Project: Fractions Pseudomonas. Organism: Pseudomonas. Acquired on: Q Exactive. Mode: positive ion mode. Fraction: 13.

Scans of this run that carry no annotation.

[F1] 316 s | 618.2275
{"msms": [[618.227,100],[450.039,48],[190.032,70],[120.044,3]]}

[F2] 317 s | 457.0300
{"msms": [[457.027,100],[439.017,22],[413.036,3],[397.003,3],[357.982,85],[323.013,10],[289.181,2]]}

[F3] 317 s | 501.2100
{"msms": [[501.206,100],[465.231,14],[402.086,1],[367.119,2],[347.110,10],[276.021,3],[263.013,15],[259.254,2],[250.006,7],[169.150,1],[140.012,1]]}

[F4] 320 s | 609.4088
{"msms": [[424.194,100],[390.206,4],[305.156,4],[288.195,4],[272.177,10],[201.091,8],[190.032,20],[137.005,4],[120.044,4]]}

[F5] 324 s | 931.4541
{"msms": [[508.266,100],[428.438,3],[424.193,99],[407.218,76],[387.863,3],[373.231,13],[342.268,9],[341.259,43],[313.227,12],[299.212,6],[285.196,11],[272.176,14],[271.175,4],[257.164,5],[243.149,11],[229.133,16],[226.213,3],[221.118,2],[215.119,11],[201.102,12],[199.124,3],[190.032,24],[188.094,19],[187.086,3],[174.079,23],[137.005,4],[120.044,3],[112.126,2],[82.075,3]]}

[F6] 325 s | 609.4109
{"msms": [[424.194,100],[390.208,4],[305.156,5],[288.195,5],[272.177,13],[201.091,10],[190.032,25],[137.005,4],[120.044,5]]}

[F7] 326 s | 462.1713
{"msms": [[462.170,100],[416.472,2],[400.859,2],[351.721,2],[349.074,23],[348.067,10],[332.070,2],[320.034,18],[317.977,2],[178.930,2],[154.911,2],[154.109,1],[86.937,1]]}

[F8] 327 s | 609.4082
{"msms": [[496.301,3],[424.194,100],[390.205,3],[305.158,5],[288.194,2],[272.176,12],[201.091,9],[190.032,18],[137.005,3],[120.044,3]]}

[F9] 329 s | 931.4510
{"msms": [[806.151,4],[588.187,4],[508.266,100],[424.193,96],[407.218,66],[402.271,4],[375.244,4],[373.230,12],[342.268,8],[341.259,41],[313.227,5],[299.211,5],[288.196,6],[285.195,7],[272.177,5],[271.180,5],[257.163,7],[229.134,8],[215.119,5],[201.089,6],[199.124,4],[195.953,3],[190.032,19],[188.095,13],[174.079,15]]}

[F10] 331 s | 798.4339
{"msms": [[424.193,100],[390.205,2],[375.246,18],[341.259,8],[305.156,3],[288.195,4],[272.177,8],[201.091,7],[190.032,15],[137.005,4],[120.044,2]]}

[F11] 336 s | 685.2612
{"msms": [[415.079,12],[367.057,7],[208.043,100],[190.032,3],[179.039,5],[178.032,9],[137.005,18],[120.044,4]]}

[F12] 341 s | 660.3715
{"msms": [[424.194,100],[390.206,3],[305.156,4],[288.195,4],[272.177,12],[201.091,9],[190.032,21],[137.005,5],[120.044,4]]}
